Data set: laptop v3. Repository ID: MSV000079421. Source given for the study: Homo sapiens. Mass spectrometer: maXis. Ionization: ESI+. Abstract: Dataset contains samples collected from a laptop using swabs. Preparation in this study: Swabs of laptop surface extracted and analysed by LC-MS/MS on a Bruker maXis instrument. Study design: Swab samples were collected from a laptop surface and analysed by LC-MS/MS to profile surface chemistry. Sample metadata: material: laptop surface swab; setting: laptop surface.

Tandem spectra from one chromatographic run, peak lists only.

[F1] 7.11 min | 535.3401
mz,intensity
197.132,9
215.143,12
225.052,11
323.199,12
465.318,12
475.311,21
476.316,12
533.326,15
533.371,21
535.341,100

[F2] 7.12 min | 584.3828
mz,intensity
181.121,6
261.145,19
317.175,6
390.188,6
483.331,6
535.361,7
581.402,6
582.380,6
582.434,10
584.383,100

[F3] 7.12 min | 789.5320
mz,intensity
163.114,10
184.077,9
281.136,10
589.351,10
786.055,25
786.558,9
787.044,10
787.505,17
787.547,9
789.534,100

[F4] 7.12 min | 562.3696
mz,intensity
233.110,5
235.134,6
250.153,5
261.145,9
283.263,7
345.206,6
559.349,6
559.414,22
560.407,22
562.369,100

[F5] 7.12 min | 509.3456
mz,intensity
131.081,14
185.134,15
189.168,14
253.103,24
263.168,14
313.276,12
467.381,14
468.358,17
507.339,18
509.345,100

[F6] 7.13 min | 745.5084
mz,intensity
95.052,7
213.132,5
269.222,5
417.223,7
463.246,9
742.438,5
742.522,5
743.450,9
743.514,6
745.506,100

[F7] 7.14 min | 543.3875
mz,intensity
96.981,7
233.112,9
359.218,7
425.027,7
495.333,8
509.742,8
540.357,10
540.856,20
541.367,15
543.386,100

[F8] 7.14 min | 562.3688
mz,intensity
95.088,6
103.044,6
235.131,7
261.149,6
267.159,7
339.255,6
414.350,6
559.415,100
560.419,63
562.368,83

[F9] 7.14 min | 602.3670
mz,intensity
228.137,24
246.151,33
274.143,27
275.147,17
292.155,37
542.352,22
543.341,28
599.414,22
600.420,17
602.364,100

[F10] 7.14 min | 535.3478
mz,intensity
139.068,19
211.085,21
233.118,20
277.140,18
281.123,23
283.262,21
474.335,23
532.362,27
533.341,35
535.355,100

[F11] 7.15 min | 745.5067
mz,intensity
159.121,19
197.135,20
213.115,18
301.217,18
391.251,18
401.220,25
419.264,20
742.516,20
743.502,27
745.511,100

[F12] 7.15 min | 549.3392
mz,intensity
145.101,18
225.081,18
226.082,14
293.176,17
377.194,30
437.212,30
439.214,20
489.313,15
491.322,15
549.345,100

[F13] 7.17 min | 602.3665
mz,intensity
157.086,30
219.134,35
246.148,33
274.142,34
370.203,32
430.211,32
542.341,60
543.352,45
599.434,46
602.362,100

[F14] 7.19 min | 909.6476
mz,intensity
109.101,3
131.085,3
142.942,3
295.157,3
335.215,3
451.279,3
482.352,3
555.275,2
907.584,4
909.650,100

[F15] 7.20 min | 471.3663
mz,intensity
95.085,5
105.072,9
109.059,5
157.108,5
161.139,5
201.167,6
265.108,6
458.354,5
469.353,12
471.366,100

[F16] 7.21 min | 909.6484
mz,intensity
101.063,4
289.148,4
420.281,4
481.353,5
522.358,4
523.356,4
557.337,4
586.669,4
907.589,10
909.645,100

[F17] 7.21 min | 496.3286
mz,intensity
171.103,8
213.112,7
313.285,7
457.319,9
477.329,6
479.375,6
481.351,8
493.337,7
494.329,11
496.330,100

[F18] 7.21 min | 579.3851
mz,intensity
165.091,19
267.119,98
295.208,16
313.279,18
323.146,25
324.152,19
576.372,18
576.447,18
577.409,37
579.383,100

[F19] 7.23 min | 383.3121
mz,intensity
114.985,10
142.877,9
142.975,9
158.111,10
159.111,9
165.152,9
176.989,19
184.995,9
324.125,9
383.311,100

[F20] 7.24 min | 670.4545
mz,intensity
313.185,4
401.228,6
402.230,4
427.363,5
602.367,4
667.442,10
667.460,11
668.446,7
668.499,7
670.455,100

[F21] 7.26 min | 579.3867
mz,intensity
145.104,10
181.121,8
185.097,7
265.101,10
267.120,9
268.129,7
275.164,9
561.368,8
577.401,18
579.387,100

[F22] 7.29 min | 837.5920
mz,intensity
184.076,3
212.045,3
341.182,3
497.357,3
523.360,5
524.360,5
553.028,3
834.575,4
835.549,6
837.589,100

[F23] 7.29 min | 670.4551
mz,intensity
209.113,3
345.201,5
383.208,3
523.378,3
634.397,3
666.409,3
667.452,6
667.518,4
668.448,6
670.455,100

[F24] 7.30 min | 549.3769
mz,intensity
105.883,7
208.119,7
211.094,20
212.097,11
234.084,9
265.260,8
269.131,7
339.281,10
547.351,23
549.378,100

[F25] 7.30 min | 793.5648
mz,intensity
119.087,3
150.097,2
151.076,2
184.071,2
213.095,2
359.178,2
780.538,2
790.500,2
791.524,5
793.564,100

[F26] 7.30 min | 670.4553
mz,intensity
227.127,6
269.072,3
359.223,4
365.137,4
467.354,3
667.393,5
667.446,11
667.514,6
668.456,7
670.453,100

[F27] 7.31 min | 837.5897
mz,intensity
158.968,15
184.072,21
189.056,16
491.327,15
592.139,15
777.490,15
833.529,15
835.529,28
835.566,36
837.588,100

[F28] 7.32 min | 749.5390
mz,intensity
101.021,1
123.116,2
184.088,2
190.126,1
345.252,1
401.224,2
729.506,2
745.499,2
747.507,3
749.537,100

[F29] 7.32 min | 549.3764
mz,intensity
175.095,7
195.093,7
211.093,8
257.113,6
267.128,8
339.290,9
362.230,6
388.160,7
547.363,28
549.377,100

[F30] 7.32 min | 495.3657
mz,intensity
123.084,8
173.130,7
192.886,7
305.335,7
311.222,7
381.278,13
382.272,10
420.326,7
493.346,9
495.363,100

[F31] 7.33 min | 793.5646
mz,intensity
177.177,6
335.195,8
449.325,11
450.371,6
451.323,6
485.252,7
731.360,6
791.448,6
791.527,14
793.565,100

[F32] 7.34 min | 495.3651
mz,intensity
134.105,7
149.100,6
169.107,6
216.189,7
321.261,6
381.277,7
423.275,9
458.346,7
493.315,7
495.364,100

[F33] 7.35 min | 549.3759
mz,intensity
267.118,7
283.157,4
293.148,4
307.183,4
340.288,6
376.341,5
479.345,6
547.364,28
547.408,13
549.378,100

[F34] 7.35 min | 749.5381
mz,intensity
276.241,5
365.132,6
461.344,6
549.380,7
590.124,5
745.486,5
745.519,5
747.419,6
747.497,15
749.535,100

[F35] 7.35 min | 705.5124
mz,intensity
227.091,1
289.099,1
317.168,1
403.246,1
449.323,1
507.258,1
509.378,1
701.461,1
703.458,2
705.513,100

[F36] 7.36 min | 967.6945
mz,intensity
449.329,4
450.328,3
491.330,3
493.358,3
495.370,5
550.381,3
610.380,3
964.653,3
965.654,5
967.691,100

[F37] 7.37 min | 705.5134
mz,intensity
107.085,1
365.133,1
403.232,1
405.230,1
435.360,1
620.172,1
703.447,4
703.490,1
703.561,1
705.511,100

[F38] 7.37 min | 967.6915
mz,intensity
184.071,3
247.168,3
403.247,3
449.325,5
450.332,3
455.347,3
505.346,2
549.391,2
965.642,6
967.692,100

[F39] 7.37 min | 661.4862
mz,intensity
183.121,1
331.192,1
333.178,1
361.244,1
518.395,1
536.115,1
589.410,1
658.437,1
659.450,3
661.486,100

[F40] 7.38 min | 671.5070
mz,intensity
345.200,32
361.232,23
401.235,41
419.237,38
619.083,18
668.414,18
668.459,37
669.441,17
669.966,16
671.511,100

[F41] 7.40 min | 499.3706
mz,intensity
171.116,7
217.144,7
262.147,7
285.192,7
293.169,8
341.298,7
359.989,7
373.158,7
496.845,10
499.370,100

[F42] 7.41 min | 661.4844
mz,intensity
138.107,4
289.181,4
305.170,5
319.182,4
347.217,7
379.344,4
658.421,4
658.489,5
659.456,7
661.482,100

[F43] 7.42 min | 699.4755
mz,intensity
313.266,5
347.216,3
401.227,6
402.225,4
403.244,3
446.233,3
695.474,4
696.459,9
697.477,9
699.474,100

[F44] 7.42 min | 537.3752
mz,intensity
95.087,13
108.955,12
152.104,13
264.037,12
271.268,13
436.217,12
535.314,17
535.360,22
535.383,14
537.373,100

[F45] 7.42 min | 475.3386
mz,intensity
195.903,15
209.188,14
223.128,32
259.052,17
349.279,14
400.674,16
415.387,15
416.339,22
473.326,18
475.334,100

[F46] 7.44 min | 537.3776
mz,intensity
130.124,13
136.119,13
221.138,14
244.132,14
284.246,13
349.279,23
521.400,13
534.392,19
535.382,29
537.379,100

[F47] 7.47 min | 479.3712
mz,intensity
97.030,14
128.922,12
145.106,13
223.130,100
224.135,24
224.162,16
388.219,12
439.319,14
449.858,14
479.374,24

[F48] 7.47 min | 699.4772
mz,intensity
226.955,3
227.126,3
267.157,6
401.227,10
402.240,3
696.472,4
696.531,3
697.395,3
697.471,10
699.476,100

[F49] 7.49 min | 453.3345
mz,intensity
119.085,12
145.101,12
147.120,10
149.134,8
171.115,9
173.140,8
190.170,8
241.201,8
450.424,9
453.337,100

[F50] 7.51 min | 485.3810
mz,intensity
108.090,2
119.086,2
124.076,2
150.092,1
179.112,2
233.122,2
247.756,1
447.305,2
483.366,2
485.381,100

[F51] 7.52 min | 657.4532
mz,intensity
171.096,13
209.073,10
227.125,19
305.161,11
313.288,10
361.236,12
401.224,10
655.427,13
655.474,15
657.456,100

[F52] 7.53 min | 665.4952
mz,intensity
195.097,8
353.230,12
409.251,22
542.409,9
662.358,16
662.445,15
663.355,8
663.445,18
663.481,16
665.493,100

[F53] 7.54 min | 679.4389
mz,intensity
171.111,19
227.137,21
353.234,17
423.198,22
491.332,19
505.351,21
523.331,20
603.447,18
677.470,50
679.438,100

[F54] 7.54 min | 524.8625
mz,intensity
113.068,4
142.944,4
179.070,4
185.147,4
294.253,5
327.204,4
389.258,6
514.115,4
523.352,5
524.860,100

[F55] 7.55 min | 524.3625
mz,intensity
142.940,2
209.115,1
407.311,1
483.348,2
507.370,1
521.393,1
521.474,1
522.392,2
522.590,2
524.363,100

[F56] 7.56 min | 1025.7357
mz,intensity
305.176,2
475.339,3
493.374,2
505.350,4
549.345,2
564.390,2
713.905,2
729.426,2
1023.656,2
1025.736,100

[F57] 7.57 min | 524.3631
mz,intensity
142.939,5
321.241,2
485.356,2
521.342,2
521.383,4
521.427,1
521.847,2
522.342,2
522.393,4
524.363,100

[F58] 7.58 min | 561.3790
mz,intensity
158.162,5
159.107,5
249.107,21
289.802,5
306.133,7
350.297,6
493.341,6
525.866,5
559.410,13
561.378,100

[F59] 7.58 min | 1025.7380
mz,intensity
486.381,2
489.359,2
505.350,2
531.348,2
549.368,2
589.390,3
669.494,2
1022.724,2
1023.708,2
1025.736,100

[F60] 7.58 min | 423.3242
mz,intensity
144.064,5
153.054,7
175.041,5
201.166,5
202.836,5
227.092,5
271.205,5
328.077,5
402.689,6
423.324,100

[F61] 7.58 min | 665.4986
mz,intensity
125.101,7
161.130,8
314.272,6
353.232,21
362.245,7
409.256,11
662.362,11
663.374,8
663.461,17
665.498,100

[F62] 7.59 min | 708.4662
mz,intensity
109.066,7
377.249,4
491.342,5
704.509,6
705.388,46
705.450,16
705.496,15
706.394,23
706.451,11
708.467,100

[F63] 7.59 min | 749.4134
mz,intensity
172.106,8
267.122,15
355.305,9
505.357,11
561.381,8
629.456,16
745.526,11
746.535,8
747.514,26
749.411,100

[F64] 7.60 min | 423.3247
mz,intensity
123.119,10
138.917,8
142.083,7
153.050,9
174.990,7
177.127,8
199.154,14
219.178,9
226.083,8
423.325,100

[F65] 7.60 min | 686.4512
mz,intensity
261.105,2
303.213,3
331.186,3
333.169,3
353.221,3
415.282,4
551.259,3
682.491,3
683.479,5
686.453,100

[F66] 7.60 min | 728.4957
mz,intensity
227.126,5
315.195,4
387.244,7
429.253,7
454.264,4
585.411,4
610.385,5
725.487,6
726.544,4
728.499,100

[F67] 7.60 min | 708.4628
mz,intensity
135.111,13
261.147,12
267.166,20
365.136,27
705.382,63
705.471,42
706.390,22
706.449,17
706.460,15
708.464,100

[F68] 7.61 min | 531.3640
mz,intensity
145.054,11
161.054,10
183.110,10
463.405,11
529.361,10
529.374,17
529.391,19
529.404,20
529.422,13
531.368,100

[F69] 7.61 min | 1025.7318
mz,intensity
143.088,6
293.176,10
353.226,9
387.238,10
463.350,6
587.405,7
1021.695,7
1022.659,6
1023.710,10
1025.731,100

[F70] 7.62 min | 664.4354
mz,intensity
151.115,3
209.112,3
265.137,3
313.275,2
353.231,4
409.249,3
661.455,8
662.413,5
662.456,4
664.436,100

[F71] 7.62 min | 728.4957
mz,intensity
254.156,4
365.119,3
403.231,4
523.210,4
664.432,3
665.505,4
725.370,3
725.484,4
726.483,5
728.494,100

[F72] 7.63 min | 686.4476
mz,intensity
347.229,7
387.250,5
433.234,6
481.366,6
530.346,6
533.373,6
682.466,6
683.481,17
684.482,20
686.452,100

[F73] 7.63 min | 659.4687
mz,intensity
133.105,23
285.165,16
317.167,32
361.228,18
387.242,21
442.792,17
641.435,18
656.445,17
657.464,18
659.466,100

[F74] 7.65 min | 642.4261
mz,intensity
129.984,2
209.117,2
317.175,6
317.230,2
319.186,2
575.356,2
586.416,2
639.439,3
640.448,2
642.427,100

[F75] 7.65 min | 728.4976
mz,intensity
329.244,4
349.273,3
405.326,3
469.237,3
642.922,5
664.918,4
725.494,4
726.469,5
726.525,4
728.497,100

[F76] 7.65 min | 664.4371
mz,intensity
158.963,8
211.097,8
317.202,7
353.237,10
365.136,7
607.420,7
661.462,24
661.560,8
662.459,16
664.438,100

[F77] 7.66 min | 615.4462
mz,intensity
186.164,16
289.196,22
329.242,18
333.168,19
347.220,18
361.198,19
363.226,16
415.272,16
613.454,29
615.440,100

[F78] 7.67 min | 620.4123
mz,intensity
319.184,2
325.180,2
333.167,2
361.201,3
363.270,2
551.391,2
575.417,2
617.440,7
618.440,6
620.413,100

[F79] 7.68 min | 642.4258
mz,intensity
217.079,9
262.152,8
278.136,8
317.173,52
345.195,10
477.317,16
533.389,8
639.449,28
640.447,16
642.423,100

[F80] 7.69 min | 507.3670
mz,intensity
195.101,9
196.112,6
209.114,6
255.888,7
313.263,7
357.853,6
370.057,7
505.346,17
505.371,11
507.362,100

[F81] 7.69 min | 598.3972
mz,intensity
81.050,2
177.117,2
223.135,2
275.159,2
321.235,3
595.358,2
595.415,8
596.396,2
596.437,4
598.400,100

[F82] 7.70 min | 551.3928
mz,intensity
123.039,8
211.104,31
212.100,9
293.174,13
341.304,10
409.383,9
500.883,8
548.370,10
549.377,43
551.393,100

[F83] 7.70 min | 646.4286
mz,intensity
244.136,18
291.191,18
317.171,100
319.192,23
474.283,17
526.378,23
586.419,29
643.442,39
644.418,24
646.437,58

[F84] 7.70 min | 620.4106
mz,intensity
195.105,12
251.128,9
397.381,12
449.320,12
553.389,8
617.435,50
617.907,11
618.436,40
618.908,12
620.411,100

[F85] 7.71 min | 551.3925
mz,intensity
209.073,4
211.094,13
267.119,9
291.157,4
341.304,6
548.375,4
548.548,4
549.377,23
549.540,4
551.393,100

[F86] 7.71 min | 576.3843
mz,intensity
233.075,3
233.116,3
289.103,2
319.194,2
507.358,4
508.368,3
573.409,10
574.389,6
574.402,6
576.385,100

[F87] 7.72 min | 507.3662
mz,intensity
153.091,10
195.104,18
231.127,9
251.124,12
261.147,13
267.161,9
439.339,10
505.344,42
505.373,23
507.367,100

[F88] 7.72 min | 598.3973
mz,intensity
97.063,4
231.200,4
239.273,5
277.135,6
301.165,6
317.177,5
407.350,5
533.377,9
595.433,8
598.397,100

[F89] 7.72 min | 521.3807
mz,intensity
139.079,9
146.870,10
209.111,10
265.140,9
313.273,9
359.254,9
455.250,9
466.363,10
519.369,37
521.383,100

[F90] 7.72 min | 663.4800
mz,intensity
125.095,25
211.094,28
254.100,19
307.187,20
351.215,28
355.268,17
409.215,17
660.460,17
661.459,51
663.479,100

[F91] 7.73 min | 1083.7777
mz,intensity
256.836,3
333.161,3
545.383,3
551.387,6
552.389,3
573.366,3
589.418,3
605.412,3
743.435,4
1083.774,100

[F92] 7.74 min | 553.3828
mz,intensity
169.047,1
267.118,1
317.172,1
341.311,1
343.309,1
545.785,1
550.402,1
551.392,27
551.634,1
553.382,100

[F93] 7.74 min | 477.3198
mz,intensity
125.058,19
135.045,13
153.054,27
171.063,20
221.152,12
365.200,24
366.219,17
418.300,13
475.345,28
477.325,100

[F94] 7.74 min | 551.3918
mz,intensity
154.905,16
211.096,19
239.128,18
265.105,17
331.202,15
341.297,15
447.300,16
483.373,17
549.375,58
551.389,100

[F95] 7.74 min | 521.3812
mz,intensity
91.053,8
135.169,8
139.011,10
209.118,22
210.127,8
265.143,12
447.167,9
490.668,8
519.359,39
521.380,100

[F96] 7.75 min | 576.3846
mz,intensity
249.107,5
267.124,5
317.172,12
318.174,10
319.181,5
321.171,6
356.046,4
573.414,12
574.400,14
576.384,100

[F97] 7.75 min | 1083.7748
mz,intensity
222.105,3
226.956,3
429.298,3
491.382,3
586.396,2
986.731,3
1081.721,3
1081.750,4
1081.811,3
1083.777,100

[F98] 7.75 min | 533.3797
mz,intensity
143.082,10
179.109,9
209.099,9
251.132,14
339.287,11
419.271,11
522.631,10
531.379,11
531.721,9
533.378,100

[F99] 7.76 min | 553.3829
mz,intensity
231.090,1
233.115,1
487.313,1
550.378,1
551.392,4
553.383,100

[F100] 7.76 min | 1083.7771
mz,intensity
317.175,3
470.292,2
491.351,3
492.374,2
523.388,3
546.379,3
615.401,2
1079.794,2
1081.760,3
1083.776,100

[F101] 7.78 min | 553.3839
mz,intensity
127.080,1
295.241,1
488.179,1
524.356,1
550.377,1
550.630,1
551.385,2
551.424,2
551.492,1
553.383,100

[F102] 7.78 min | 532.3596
mz,intensity
95.083,3
159.114,3
191.063,4
226.946,4
321.087,3
331.221,3
455.121,3
529.396,5
530.389,4
532.360,100

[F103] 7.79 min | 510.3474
mz,intensity
61.082,2
195.147,2
441.334,4
443.326,2
445.362,3
458.986,3
467.352,16
468.362,3
507.370,5
510.345,100

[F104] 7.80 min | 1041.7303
mz,intensity
158.966,16
226.949,21
317.174,42
573.403,25
574.416,16
575.376,22
575.413,32
577.403,18
1039.714,18
1041.733,100

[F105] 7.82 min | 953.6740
mz,intensity
233.116,45
234.118,5
279.229,4
429.299,5
477.353,4
489.354,57
490.354,15
491.368,9
951.625,6
953.673,100

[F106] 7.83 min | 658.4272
mz,intensity
246.148,28
263.126,19
274.146,29
292.150,31
317.174,24
335.169,22
426.248,23
486.286,23
655.469,34
658.423,100

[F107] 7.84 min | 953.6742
mz,intensity
233.115,52
234.117,10
477.348,8
489.356,55
490.359,21
491.368,30
492.370,13
949.601,12
950.686,10
953.670,100

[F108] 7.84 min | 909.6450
mz,intensity
191.101,3
226.950,3
233.114,3
489.342,3
491.377,2
572.397,3
905.649,3
906.595,3
906.670,2
909.645,100

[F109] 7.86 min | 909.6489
mz,intensity
63.062,5
129.985,5
233.117,5
261.311,5
445.336,5
720.498,5
905.646,8
907.585,8
907.641,13
909.646,100

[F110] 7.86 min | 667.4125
mz,intensity
353.238,13
369.241,10
409.244,10
599.427,100
600.426,35
603.390,11
621.407,31
622.418,13
664.469,14
665.485,40

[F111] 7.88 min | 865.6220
mz,intensity
123.083,3
163.155,3
333.087,3
417.226,3
679.832,3
684.194,3
862.560,3
863.585,5
863.607,4
865.622,100

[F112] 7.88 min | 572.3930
mz,intensity
143.925,40
202.124,46
248.128,50
250.909,45
266.137,52
315.149,90
317.175,100
318.173,61
319.188,73
570.400,53

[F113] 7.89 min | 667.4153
mz,intensity
149.093,17
308.153,21
415.195,18
599.425,100
600.438,44
601.436,28
621.418,23
622.424,26
664.480,39
665.487,58

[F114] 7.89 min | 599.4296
mz,intensity
157.924,21
186.989,21
197.079,21
319.165,34
321.240,23
345.205,29
347.212,26
371.198,21
597.329,21
597.432,100

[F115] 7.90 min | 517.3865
mz,intensity
83.909,3
109.071,3
145.105,6
233.114,15
234.113,4
261.147,100
262.149,15
263.152,5
515.361,4
517.386,46

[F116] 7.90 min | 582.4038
mz,intensity
261.146,1
321.232,1
362.988,1
443.309,1
516.381,1
517.384,3
518.395,2
579.418,2
580.424,2
582.404,100

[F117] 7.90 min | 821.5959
mz,intensity
226.949,3
486.361,3
508.303,3
669.961,3
818.064,3
818.386,3
818.602,3
819.549,9
819.610,3
821.594,100

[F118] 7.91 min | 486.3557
mz,intensity
181.130,20
217.078,14
224.010,13
235.126,19
272.043,13
293.926,13
374.230,14
483.378,100
484.380,54
486.352,33
